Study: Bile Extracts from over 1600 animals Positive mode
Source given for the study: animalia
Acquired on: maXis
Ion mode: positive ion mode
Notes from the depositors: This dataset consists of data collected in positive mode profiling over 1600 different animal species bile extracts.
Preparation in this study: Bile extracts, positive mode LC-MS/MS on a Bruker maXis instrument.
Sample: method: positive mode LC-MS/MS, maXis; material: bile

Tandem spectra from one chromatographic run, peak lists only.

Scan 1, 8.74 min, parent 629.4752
Large (> 15 %) | 209.1149,349.2307,350.2323,627.4386,629.4754
Small (≤ 15 %) | 158.9620,181.1043,218.9196,249.1473,250.1512,279.1376,303.2347,331.2243,334.2048,335.2002,347.2117,494.2855,627.3823

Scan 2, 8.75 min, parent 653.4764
Large (> 15 %) | 349.2270,653.4733
Small (≤ 15 %) | 200.9603,209.1057,219.0911,235.1162,264.2670,273.1537,331.1917,350.2243,353.2122,369.2364,373.2360,375.2528,517.4314,650.4290,651.4136,651.4615

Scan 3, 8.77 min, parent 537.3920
Large (> 15 %) | 257.1526,537.3886
Small (≤ 15 %) | 116.0585,147.1116,183.1703,195.9818,200.1566,200.9521,226.9510,271.1870,282.2839,383.2529,499.2790,535.2841,535.3631

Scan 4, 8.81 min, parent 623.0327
Large (> 15 %) | 393.9695,413.9795,415.9747,455.9869,475.9939,477.9874,540.0070,558.0179,623.0322
Small (≤ 15 %) | 289.9457,291.9381,311.9492,321.2769,331.9531,351.9542,457.9875,478.9947,541.0082

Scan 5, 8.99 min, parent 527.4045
Large (> 15 %) | 525.2794,527.4054
Small (≤ 15 %) | 149.0920,158.8838,200.9476,214.1597,218.0691,218.2003,245.1045,245.1534,246.1491,247.1472,247.1650,248.1704,525.2329,525.3623,525.3970,525.5848

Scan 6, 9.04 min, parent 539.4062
Large (> 15 %) | 257.1470,539.4012
Small (≤ 15 %) | 158.9610,200.9561,208.8902,213.0001,255.1471,256.8109,258.1529,259.1854,281.1238,281.1580,282.2773,301.2123,365.2912,492.3644,537.3281,537.4010

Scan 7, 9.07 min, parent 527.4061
Large (> 15 %) | 527.4027
Small (≤ 15 %) | 135.0022,196.8637,219.1336,245.1542,249.1714,264.1854,268.2998,271.1733,295.0658,295.0978,393.2050,524.5680,525.2277,525.2719,525.3843,525.4371,525.5453

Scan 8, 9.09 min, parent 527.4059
Large (> 15 %) | 525.3967,527.4077
Small (≤ 15 %) | 95.0828,135.0069,162.1116,181.0753,200.9489,216.9258,245.1449,247.1535,497.3127,525.2974,525.3384

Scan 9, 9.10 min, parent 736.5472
Large (> 15 %) | 184.0738,454.2897,455.2944,736.5422
Small (≤ 15 %) | 185.0787,200.9612,216.9252,218.9310,226.9504,317.2352,327.2266,358.3029,436.2952,456.2738,549.3806,563.4648,661.5027,734.5434

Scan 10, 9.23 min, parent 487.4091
Large (> 15 %) | 487.4090
Small (≤ 15 %) | 147.1071,158.9571,175.0022,353.2284

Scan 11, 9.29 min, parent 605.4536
Large (> 15 %) | 323.1938,325.2106,326.2196,603.4543,605.4592
Small (≤ 15 %) | 135.1176,173.1360,303.2133,308.2961,319.2231,324.2029,325.1481,326.1803,327.2253,347.2283,353.1881,602.4375,603.2970

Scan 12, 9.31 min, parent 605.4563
Large (> 15 %) | 323.1998,325.2107,326.2138,603.4467,605.4510
Small (≤ 15 %) | 95.0877,110.1113,159.1189,200.9556,216.9198,327.2302,347.2063,349.1941,551.3940,602.4394,602.4940,603.4133,603.4921

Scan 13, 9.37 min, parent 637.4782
Large (> 15 %) | 158.9644,226.9516,283.2616,311.2826,331.2227,333.2373,334.2393,635.4658,637.4801
Small (≤ 15 %) | 205.0787,283.2188,317.2113,327.2265,335.2536,355.2190,357.2289,577.4245,634.4989

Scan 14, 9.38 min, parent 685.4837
Large (> 15 %) | 216.9229,226.9489,405.2428
Small (≤ 15 %) | 158.9590,200.9535,206.8936,218.9215,279.2358,301.2004,325.2041,327.2238,349.2055,401.2669,405.1379,406.2078,406.2444,407.2339,683.5342

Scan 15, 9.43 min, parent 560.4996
Large (> 15 %) | 560.4955
Small (≤ 15 %) | 218.9195,226.9498,241.0515,277.1754,278.1812,279.1295,279.2310,301.1598,305.2097,306.1972,329.2257,494.2441,494.2778,519.3475,542.4882,557.4497,558.3840

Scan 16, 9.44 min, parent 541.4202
Large (> 15 %) | 264.2665,265.2682,541.4236
Small (≤ 15 %) | 200.9429,200.9612,208.8932,218.9168,252.2652,257.1481,259.1720,264.2099,266.2809,282.2777,283.2812,539.4013

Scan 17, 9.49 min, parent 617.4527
Large (> 15 %) | 209.1122,216.9196,226.9506,333.2377,334.2405,363.2470,614.4828,615.4888
Small (≤ 15 %) | 158.9637,218.9155,263.1699,289.2154,325.1782,335.2349,351.2201,551.4048,614.4206,615.3638

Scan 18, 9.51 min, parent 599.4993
Large (> 15 %) | 200.9509,599.4985
Small (≤ 15 %) | 158.9666,216.9276,218.9210,225.1106,226.9188,313.2211,317.2486,341.2211,343.2374,347.1652,347.1958,407.2240,543.4201,563.4157,597.3918,597.4876

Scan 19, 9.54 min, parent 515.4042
Large (> 15 %) | 259.1630,515.4035
Small (≤ 15 %) | 135.0000,149.1379,158.9660,165.1582,200.9467,204.1147,233.1469,318.2613,486.4107,512.5184

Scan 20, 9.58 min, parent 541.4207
Large (> 15 %) | 259.1643,541.4167
Small (≤ 15 %) | 135.0019,148.1160,158.9652,200.9482,213.0057,216.9186,218.8863,218.9111,235.0964,256.2540,260.1659,305.2464,336.9880,374.2787,539.3602,539.4106

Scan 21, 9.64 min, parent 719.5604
Large (> 15 %) | 439.3131,719.5596
Small (≤ 15 %) | 158.9622,196.8612,200.9551,226.9571,282.2857,301.2173,323.1797,327.2118,342.8685,419.2437,438.2993,440.3280,441.2384,529.4334,646.4634,717.5420

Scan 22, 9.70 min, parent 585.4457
Large (> 15 %) | 585.4422
Small (≤ 15 %) | 176.0642,206.8953,216.9202,218.9071,301.2156,303.1902,316.1972,322.2304,327.2265,328.2387,331.2166,332.2344,333.1493,529.3735,530.3760,583.3757,583.4648

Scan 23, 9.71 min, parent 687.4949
Large (> 15 %) | 301.2166,405.2404,406.2377,685.4337,687.4921
Small (≤ 15 %) | 155.0811,163.1399,187.1155,216.9230,226.9444,279.2273,315.2295,327.2276,407.2281,429.2394,494.3034,617.4920,618.5007

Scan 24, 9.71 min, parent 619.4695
Large (> 15 %) | 216.9215,218.9160,226.9548,315.2286,316.2151,327.1752,327.2268,331.9615,335.2542,413.9871,415.9639,475.9875,477.9802,539.9965,558.0134,617.4407,617.5088
Small (≤ 15 %) | 315.1693

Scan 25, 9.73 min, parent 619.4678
Large (> 15 %) | 315.2306,316.2243,327.2297,335.2439,539.9778,540.0087,617.5095
Small (≤ 15 %) | 216.9189,226.9565,317.2331,325.2071,328.2317,336.2552,415.9747,475.9827,477.9837,557.9998,619.4730

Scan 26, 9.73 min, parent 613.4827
Large (> 15 %) | 216.9200,226.9514,331.2198,332.2273,333.2365,611.4701,613.4829
Small (≤ 15 %) | 158.9636,206.8967,245.2261,274.8862,283.2656,328.2205,335.2261,335.2599,355.1974,610.3438,610.4839

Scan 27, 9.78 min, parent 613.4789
Large (> 15 %) | 331.2238,332.2261,613.4761
Small (≤ 15 %) | 158.9604,209.1145,216.9198,226.9486,331.1323,333.2403,334.2387

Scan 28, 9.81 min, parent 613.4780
Large (> 15 %) | 216.9218,226.9495,331.2216,333.2382,334.2490,613.4796
Small (≤ 15 %) | 158.9667,167.0543,270.9821,283.2607,299.0703,300.0559,321.2376,331.1547,332.2269,335.2578,355.0662,611.4863

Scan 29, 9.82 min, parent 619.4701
Large (> 15 %) | 216.9230,218.9188,226.9504,303.2333,315.2334,333.2349,334.2373,335.2498,339.2236,340.2340,477.9887,540.0088,557.9983,559.5039,616.5033,617.4936
Small (≤ 15 %) | 158.9637,477.9421

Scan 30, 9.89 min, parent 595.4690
Large (> 15 %) | 315.2283,316.2294
Small (≤ 15 %) | 158.9582,159.1197,177.1219,200.9556,303.2315
